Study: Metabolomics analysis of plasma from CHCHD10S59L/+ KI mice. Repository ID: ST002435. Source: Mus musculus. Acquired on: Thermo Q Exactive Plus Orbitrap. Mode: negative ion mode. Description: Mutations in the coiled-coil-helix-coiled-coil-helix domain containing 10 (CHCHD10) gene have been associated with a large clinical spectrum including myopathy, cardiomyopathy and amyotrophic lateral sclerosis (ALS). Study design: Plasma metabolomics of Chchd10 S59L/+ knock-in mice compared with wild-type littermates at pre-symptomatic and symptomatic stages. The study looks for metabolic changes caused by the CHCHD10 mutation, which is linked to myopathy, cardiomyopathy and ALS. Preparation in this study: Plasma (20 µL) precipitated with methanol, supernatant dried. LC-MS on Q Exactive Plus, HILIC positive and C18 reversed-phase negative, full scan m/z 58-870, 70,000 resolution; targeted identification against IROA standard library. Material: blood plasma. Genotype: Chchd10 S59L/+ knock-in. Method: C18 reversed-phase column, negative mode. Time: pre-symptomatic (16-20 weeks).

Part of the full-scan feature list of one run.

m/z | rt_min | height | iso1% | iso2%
336.859 | 0.02 | 6.9e6 | - | -
308.864 | 0.02 | 3.6e6 | - | -
134.894 | 0.37 | 1.3e6 | - | -
118.926 | 0.48 | 1.3e6 | 7 | -
116.927 | 0.50 | 4.4e7 | - | -
114.933 | 0.50 | 2.4e6 | - | -
99.925 | 0.50 | 2.2e6 | - | -
117.927 | 0.56 | 5.1e6 | - | -
207.931 | 0.57 | 8.0e6 | - | -
235.926 | 0.60 | 1.0e7 | 4 | -
261.851 | 0.60 | 3.9e6 | - | -
352.854 | 0.60 | 3.6e6 | 8 | -
246.887 | 0.65 | 2.3e6 | - | -
275.906 | 0.65 | 2.7e6 | 19 | -
405.865 | 0.65 | 1.9e6 | 24 | 13
291.884 | 0.65 | 1.9e6 | 5 | -
288.937 | 0.66 | 2.1e7 | 13 | 12
304.915 | 0.66 | 1.2e7 | 6 | 5
418.895 | 0.66 | 5.9e6 | 18 | 16
402.917 | 0.66 | 4.7e6 | 31 | 27
434.872 | 0.66 | 3.0e6 | 8 | 14
365.884 | 0.66 | 2.0e6 | 8 | -
548.853 | 0.66 | 1.8e6 | 22 | 19
532.876 | 0.66 | 1.6e6 | 36 | 29
421.842 | 0.66 | 1.3e6 | 10 | -
174.955 | 0.66 | 3.3e7 | 3 | 1
272.960 | 0.66 | 1.1e7 | 24 | 25
146.960 | 0.66 | 3.8e6 | - | -
130.983 | 0.66 | 2.7e6 | 2 | 15
486.883 | 0.66 | 1.7e6 | 19 | -
225.897 | 0.66 | 1.3e6 | - | -
115.920 | 0.67 | 2.4e7 | 11 | 3
158.978 | 0.67 | 1.6e7 | 2 | 14
356.925 | 0.67 | 3.2e6 | 15 | 13
144.923 | 0.67 | 3.1e6 | - | -
372.902 | 0.67 | 2.2e6 | 8 | -
159.978 | 0.67 | 2.0e6 | - | -
132.922 | 0.67 | 3.8e6 | - | -
440.889 | 0.67 | 2.4e6 | 8 | 7
424.912 | 0.67 | 2.3e6 | 22 | 15
508.876 | 0.67 | 1.5e6 | 12 | -
492.899 | 0.67 | 1.5e6 | 22 | 14
226.966 | 0.68 | 1.0e7 | 11 | 14
242.944 | 0.68 | 8.4e6 | 5 | -
294.954 | 0.68 | 6.9e6 | 14 | 14
310.932 | 0.68 | 5.1e6 | 5 | -
576.863 | 0.68 | 1.2e6 | 16 | 12
362.941 | 0.68 | 8.8e6 | 15 | 11
378.918 | 0.68 | 6.7e6 | - | -
446.906 | 0.68 | 3.2e6 | 8 | 6
430.929 | 0.68 | 1.8e6 | 19 | 14
514.893 | 0.69 | 2.8e6 | 10 | -
582.880 | 0.69 | 2.1e6 | 15 | 10
666.843 | 0.69 | 1.6e6 | 17 | -
650.868 | 0.69 | 1.3e6 | 17 | 15
394.892 | 0.69 | 2.2e6 | 7 | 17
530.867 | 0.69 | 2.1e6 | 10 | 14
598.855 | 0.69 | 2.0e6 | 11 | 16
462.880 | 0.69 | 1.8e6 | - | -
588.899 | 0.72 | 2.7e6 | - | -
740.848 | 0.73 | 2.1e6 | - | -
688.834 | 0.75 | 6.7e6 | - | -
756.822 | 0.75 | 4.3e6 | 17 | 16
672.860 | 0.75 | 3.9e6 | 14 | 12
840.783 | 0.75 | 3.0e6 | 24 | 19
824.810 | 0.75 | 2.3e6 | - | -
266.933 | 0.75 | 1.6e6 | - | -
180.972 | 0.76 | 2.9e7 | 3 | -
384.936 | 0.76 | 1.5e7 | 7 | 3
604.873 | 0.76 | 8.8e6 | 12 | 10
520.911 | 0.76 | 4.9e6 | 11 | -
772.796 | 0.76 | 4.5e6 | 25 | 29
248.961 | 0.76 | 5.9e7 | 5 | 2
316.948 | 0.76 | 3.7e7 | - | -
264.935 | 0.76 | 2.5e7 | - | -
400.910 | 0.76 | 2.1e7 | 7 | 7
468.897 | 0.76 | 2.0e7 | 8 | 7
536.885 | 0.76 | 1.4e7 | 10 | 10
452.924 | 0.76 | 9.4e6 | - | -
704.808 | 0.76 | 6.3e6 | 16 | 23
720.782 | 0.76 | 3.3e6 | 20 | 32
690.833 | 0.76 | 1.3e6 | - | -
736.756 | 0.76 | 1.3e6 | 15 | -
112.984 | 0.77 | 1.4e8 | 2 | 1
332.922 | 0.77 | 2.9e7 | 6 | 6
128.959 | 0.77 | 1.3e7 | 3 | 7
620.846 | 0.77 | 1.1e7 | 11 | 17
636.820 | 0.77 | 7.4e6 | 11 | 25
500.845 | 0.77 | 6.9e6 | 9 | 24
196.946 | 0.77 | 5.2e6 | 5 | -
652.795 | 0.77 | 3.4e6 | - | -
584.807 | 0.77 | 2.8e6 | 13 | 32
804.744 | 0.77 | 1.4e6 | 18 | 39
764.809 | 0.77 | 1.2e6 | 61 | 12
484.871 | 0.77 | 1.6e7 | 9 | 18
552.859 | 0.77 | 1.4e7 | 10 | 16
416.884 | 0.77 | 1.3e7 | 7 | 13
348.896 | 0.77 | 1.2e7 | 6 | 14
568.833 | 0.77 | 8.6e6 | 9 | 24
280.909 | 0.77 | 4.6e6 | - | -
432.858 | 0.77 | 3.8e6 | 8 | 23
788.770 | 0.77 | 3.1e6 | 21 | 34
856.757 | 0.77 | 2.0e6 | 24 | 39
516.819 | 0.77 | 1.8e6 | 11 | 26
317.952 | 0.78 | 2.1e6 | - | -
364.870 | 0.78 | 2.1e6 | 9 | -
115.920 | 0.79 | 1.3e6 | - | -
172.022 | 0.80 | 1.8e6 | - | -
432.986 | 0.80 | 1.6e6 | - | -
364.998 | 0.80 | 1.5e6 | - | -
213.049 | 0.80 | 1.2e7 | 6 | -
281.037 | 0.80 | 2.6e6 | 8 | -
349.025 | 0.80 | 2.4e6 | 9 | -
327.970 | 0.80 | 1.2e6 | - | -
186.038 | 0.80 | 5.9e6 | 6 | -
191.994 | 0.81 | 3.9e6 | 4 | 5
242.075 | 0.81 | 1.6e6 | - | -
293.050 | 0.82 | 1.8e6 | 12 | -
59.012 | 0.82 | 3.5e6 | 5 | -
198.049 | 0.83 | 3.7e6 | 6 | -
130.061 | 0.84 | 3.4e6 | 5 | -
164.038 | 0.84 | 3.2e6 | - | -
302.101 | 0.84 | 2.5e6 | 12 | -
179.055 | 0.84 | 2.2e8 | 6 | 1
225.061 | 0.84 | 1.1e8 | 8 | 2
101.023 | 0.84 | 2.2e7 | 4 | -
149.045 | 0.84 | 6.1e6 | 6 | -
310.126 | 0.84 | 3.5e6 | 15 | -
254.927 | 0.84 | 2.0e6 | - | -
78.958 | 0.84 | 1.8e6 | - | -
125.023 | 0.84 | 1.5e6 | - | -
270.901 | 0.84 | 1.3e6 | - | -
89.023 | 0.84 | 6.6e7 | 3 | 1
119.034 | 0.84 | 3.6e7 | 5 | 1
161.045 | 0.84 | 3.3e7 | 7 | 1
113.023 | 0.84 | 2.5e7 | 6 | -
71.012 | 0.84 | 2.3e7 | 3 | -
143.034 | 0.84 | 1.6e7 | 7 | 1
131.034 | 0.84 | 6.0e6 | 5 | -
59.012 | 0.84 | 4.9e6 | - | -
87.007 | 0.84 | 4.8e6 | 5 | -
181.071 | 0.84 | 3.2e6 | 7 | -
85.028 | 0.84 | 3.0e6 | 5 | -
95.013 | 0.84 | 1.7e6 | - | -
177.040 | 0.84 | 1.4e6 | - | -
207.051 | 0.84 | 1.4e6 | - | -
75.007 | 0.84 | 1.2e6 | - | -
124.006 | 0.85 | 4.4e7 | 3 | 5
145.061 | 0.85 | 2.9e7 | 6 | 1
118.050 | 0.85 | 1.6e7 | 5 | -
157.061 | 0.85 | 4.4e6 | 5 | -
221.999 | 0.85 | 2.6e6 | - | -
104.034 | 0.85 | 2.3e6 | - | -
284.099 | 0.85 | 1.5e6 | - | -
354.152 | 0.85 | 1.4e6 | - | -
154.061 | 0.85 | 1.2e6 | - | -
298.115 | 0.85 | 1.3e7 | 11 | 3
325.126 | 0.85 | 7.8e6 | 13 | 3
154.011 | 0.85 | 7.4e6 | 4 | -
337.126 | 0.85 | 5.0e6 | 15 | -
164.038 | 0.85 | 4.4e6 | - | -
344.103 | 0.85 | 4.2e6 | 12 | -
174.088 | 0.85 | 3.5e6 | 7 | -
131.082 | 0.85 | 3.1e6 | - | -
117.928 | 0.85 | 2.9e6 | - | -
304.071 | 0.85 | 2.6e6 | 12 | -
127.050 | 0.85 | 1.6e6 | - | -
269.088 | 0.85 | 1.5e6 | 19 | -
159.077 | 0.85 | 1.4e6 | - | -
412.032 | 0.85 | 1.4e6 | 19 | -
232.944 | 0.85 | 1.4e6 | - | -
157.036 | 0.86 | 9.9e6 | 5 | -
72.992 | 0.86 | 4.4e6 | - | -
253.057 | 0.86 | 2.5e6 | 10 | -
307.115 | 0.86 | 2.4e6 | 12 | -
286.061 | 0.86 | 2.1e6 | 11 | -
189.087 | 0.86 | 1.4e6 | - | -
128.034 | 0.86 | 1.3e6 | - | -
365.006 | 0.86 | 1.2e6 | - | -
132.029 | 0.86 | 6.8e7 | 4 | 1
367.106 | 0.86 | 2.2e7 | 13 | 2
164.956 | 0.86 | 9.0e6 | - | -
366.109 | 0.86 | 5.9e6 | - | -
264.041 | 0.86 | 5.9e6 | 5 | -
88.039 | 0.86 | 3.9e6 | - | -
146.045 | 0.86 | 2.8e6 | - | -
280.104 | 0.86 | 2.6e6 | 11 | -
160.061 | 0.86 | 2.3e6 | - | -
273.972 | 0.86 | 2.0e6 | - | -
315.094 | 0.86 | 1.4e6 | - | -
180.930 | 0.86 | 1.3e6 | - | -
277.033 | 0.87 | 7.3e7 | 7 | 2
195.051 | 0.87 | 5.9e7 | 6 | 1
135.029 | 0.87 | 5.6e7 | 3 | 1
116.927 | 0.87 | 3.8e7 | - | -
165.040 | 0.87 | 1.6e7 | 5 | -
193.035 | 0.87 | 7.8e6 | 7 | -
251.989 | 0.87 | 3.2e6 | - | -
284.916 | 0.87 | 2.4e6 | - | -
312.094 | 0.87 | 2.3e6 | - | -
